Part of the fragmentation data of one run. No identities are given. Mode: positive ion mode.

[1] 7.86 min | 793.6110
793.607 100
652.538 67
197.079 8
651.522 7
689.457 6

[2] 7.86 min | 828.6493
828.652 100
769.473 98
793.612 79
645.486 71
197.083 40
645.502 23
666.635 22
793.644 19
811.648 11
184.071 10
785.557 7
768.541 7
146.983 7
291.166 6
645.445 6
161.137 6
269.222 6
121.107 5
785.536 5
187.160 5

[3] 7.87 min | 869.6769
869.681 100
782.589 9
811.595 8
782.542 8
623.503 4
59.062 4
784.575 3
184.073 2
579.517 2

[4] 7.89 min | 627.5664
227.173 100
59.065 89
328.258 60
189.165 46
145.099 40
311.238 29

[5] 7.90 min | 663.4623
663.458 100
646.542 81
551.326 32
313.272 23
314.273 19
607.408 19
495.255 18
628.536 15
316.269 14
607.366 11
439.219 10
495.285 7
315.264 6
287.283 6
627.527 5

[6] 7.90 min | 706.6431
88.113 100
184.072 68
132.137 52
184.081 46

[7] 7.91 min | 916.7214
429.372 100
916.712 34
881.557 6
863.548 6

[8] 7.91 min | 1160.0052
591.496 100

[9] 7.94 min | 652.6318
652.635 100
59.061 13
311.295 11
634.633 10
265.269 7
294.224 4

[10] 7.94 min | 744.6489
603.537 100
744.640 54
339.287 19
184.073 15
640.500 7
392.297 6
353.305 5
341.308 5
100.111 5
603.580 5

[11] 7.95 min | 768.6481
768.645 100
627.532 23
100.112 15
579.537 6
653.555 6
708.504 4
368.195 4
367.192 3
751.548 3
341.307 3
709.517 1
83.085 1
708.479 1

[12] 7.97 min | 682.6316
682.625 100
665.456 70
88.112 26
88.078 24
609.397 12
553.369 12
552.331 12
665.481 9
608.378 8
553.354 8
100.114 7
553.316 4

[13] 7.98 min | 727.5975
727.605 100
59.062 15
645.542 14
665.519 10
100.112 4
644.527 4
710.532 3
184.073 2
414.270 1
88.115 1

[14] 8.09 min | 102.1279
102.130 100
60.084 21
60.048 17
58.067 1
57.072 1

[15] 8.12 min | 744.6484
603.540 100
744.659 37
603.509 23
184.076 15

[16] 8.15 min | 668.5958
668.593 100
651.443 8

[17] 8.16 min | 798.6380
391.288 100
149.025 39
755.509 16
279.165 15
742.536 15
261.140 13
167.035 11
781.607 10
657.543 9
738.440 7
711.427 7
177.111 7
135.109 6
184.074 6
781.492 5
781.638 5
179.101 5
277.220 5

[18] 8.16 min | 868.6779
868.668 100
184.074 8
810.620 6

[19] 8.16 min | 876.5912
651.511 100
868.036 29

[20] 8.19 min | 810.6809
184.073 100
810.680 85
630.609 12
264.271 11
751.516 9
630.637 8
632.631 7
627.533 6

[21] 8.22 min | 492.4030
102.130 100
492.399 75
475.301 28
419.234 26
100.114 20
101.112 19

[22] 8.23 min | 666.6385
666.634 100
649.442 22
631.556 22
311.295 19
649.575 12
278.223 12
364.290 10
365.297 7
342.311 7
341.302 6
648.636 6
233.188 5
649.406 5
369.319 4
369.339 4
133.089 4
630.610 4
363.291 4
631.528 3
342.296 3
631.603 3
398.314 3

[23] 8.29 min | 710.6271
710.631 100
693.467 93
100.113 18
278.216 17
669.243 14
277.217 11
133.083 11
595.548 8
279.223 7
233.180 7
89.059 6
175.100 5
134.091 5
177.108 5
397.231 5
651.499 5
650.470 5
211.119 4

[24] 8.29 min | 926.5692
926.575 100
651.525 24
651.551 24
768.411 12
868.664 9
277.213 7

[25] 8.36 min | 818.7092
818.705 100
184.073 20
760.586 12
185.076 5
186.077 3
633.581 2
758.505 1
800.707 1

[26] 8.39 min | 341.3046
341.302 100
165.067 10
265.056 3

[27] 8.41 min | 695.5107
580.535 100
579.529 20

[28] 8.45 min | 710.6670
693.472 100
623.623 92
88.112 46
278.215 25
605.619 18
279.223 12
221.137 11
100.109 5

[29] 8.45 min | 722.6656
722.673 100
607.561 66
605.607 57
623.616 41
100.112 40
604.589 25
662.522 22
581.545 17
264.268 13
321.217 11
662.507 9
705.439 8
687.416 8
587.592 7
277.221 7
350.239 6
102.130 4
705.522 4
323.220 4
83.091 3

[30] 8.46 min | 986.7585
986.758 100
607.513 26
746.521 7
926.550 5
602.492 3
100.119 2

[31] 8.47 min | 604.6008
604.599 100
264.267 48
282.286 20
88.114 14
277.211 11
559.385 8
252.276 3
197.073 3
574.589 3

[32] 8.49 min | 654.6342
654.636 100
619.585 18
355.325 15
636.648 10
637.320 6
339.285 5
549.515 4
283.264 3
619.545 2
327.308 2
102.126 2

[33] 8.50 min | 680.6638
663.453 100
575.505 35
383.314 34
407.315 33
607.390 20
551.331 18
495.258 14
680.660 10
439.205 6
603.548 6

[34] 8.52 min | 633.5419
633.544 100
88.111 1

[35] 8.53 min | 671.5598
671.561 100
669.416 1

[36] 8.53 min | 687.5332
687.526 100
237.102 3

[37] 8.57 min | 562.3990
562.406 100
545.181 12
88.113 4

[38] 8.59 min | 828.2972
769.462 100
184.069 67
828.305 61
687.624 47
645.504 46
805.551 34
769.502 33
579.555 29
88.117 23
819.582 17
197.076 13

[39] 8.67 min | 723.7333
723.733 100
88.113 20
618.613 20
636.629 11
608.573 9
706.501 4
264.272 4
600.613 2
663.460 2
663.442 2
706.441 1
721.391 1

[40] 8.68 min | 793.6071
652.539 100
651.532 9

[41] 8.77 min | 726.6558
726.666 100
88.114 21
639.471 13
336.125 9
184.073 7
335.124 6
628.515 6
453.365 4
100.113 3
708.545 3
480.433 2
88.074 2

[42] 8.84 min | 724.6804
724.682 100
707.507 48
100.112 16
664.467 11
633.641 9
663.465 6
608.373 5
609.567 5
707.450 4
496.272 4
74.100 3
59.065 2

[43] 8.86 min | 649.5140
649.514 100
443.278 11
632.619 8
264.271 8
441.306 6
632.640 5
79.054 3
293.127 2
252.265 2
88.115 1

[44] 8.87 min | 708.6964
708.701 100
691.466 47
277.216 13
59.063 10
632.636 9
409.330 8
603.539 7
177.111 6
233.191 6
133.085 5
435.355 4
575.501 4
411.360 4
321.244 4
579.344 3
353.213 3
706.441 3
309.194 2
691.417 2
89.061 2

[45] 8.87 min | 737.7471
737.746 100
88.114 20
632.630 20
650.641 7
264.266 4
579.525 2
702.563 2
650.669 2
614.610 1
178.996 1
704.550 1
252.270 1

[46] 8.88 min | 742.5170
599.505 100
184.076 10
397.362 5

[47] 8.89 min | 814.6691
814.662 100
184.073 25
88.112 11
673.513 8
673.503 8
747.529 5
691.524 3
88.080 2
629.550 2

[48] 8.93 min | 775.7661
658.650 100
715.455 87
676.646 59
184.074 37
386.272 30
445.198 23
185.069 12
264.266 8
385.274 5
59.069 5

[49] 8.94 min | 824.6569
824.648 100
651.541 42
806.547 29
184.073 17
768.569 11
665.537 8
573.493 7
186.086 4

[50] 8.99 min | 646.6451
646.651 100
264.269 47
628.643 9
629.572 6
252.272 5
282.280 4
137.135 3
229.192 3
629.596 3
149.132 3
189.161 3
479.420 3
95.085 2
159.118 2
259.243 2

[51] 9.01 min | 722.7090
722.714 100
607.563 16
59.062 7
581.534 5
705.508 4
687.607 4
705.448 4
704.680 4
687.627 3
646.658 2
338.280 2
705.416 2
264.267 1
339.276 1
337.281 1
277.222 1
155.012 1
720.409 1
704.707 1
175.103 1
593.327 1

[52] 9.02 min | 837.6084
837.614 100
652.535 60
184.074 16
651.518 8
820.653 4
651.558 4
355.075 3
820.187 3

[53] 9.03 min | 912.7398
912.742 100
793.615 18
88.114 7
575.508 7
100.112 5
877.680 3
830.598 3
601.493 3
895.720 2
852.595 2
729.549 1
147.117 1

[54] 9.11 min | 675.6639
640.629 100
360.352 22
675.667 14

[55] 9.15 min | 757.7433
757.744 100
100.113 24
697.590 8
337.241 3
338.243 3
83.087 2

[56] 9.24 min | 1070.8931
680.619 100
413.267 77
1070.901 69
663.453 4

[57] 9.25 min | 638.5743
621.311 100
621.628 28
565.241 20
509.193 10
509.181 9
523.473 8
603.530 6
638.571 4

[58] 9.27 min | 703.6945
703.697 100
184.072 11

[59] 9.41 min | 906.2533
906.260 100
429.090 20
355.069 15
341.012 5
503.111 5
281.049 5
221.084 3
355.081 3
295.098 3
267.001 2
369.126 2
629.538 2

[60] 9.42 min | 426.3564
426.362 100
88.112 48
100.112 24

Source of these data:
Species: Rattus norvegicus
Strain: low capacity runner (LCR)
Material: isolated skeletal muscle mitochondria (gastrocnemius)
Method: positive mode
Treatment: 10 minutes exercise
Dataset: Metabolomics Workbench ST000671 - GNPS - LCR/HCR rat mitochondrial study
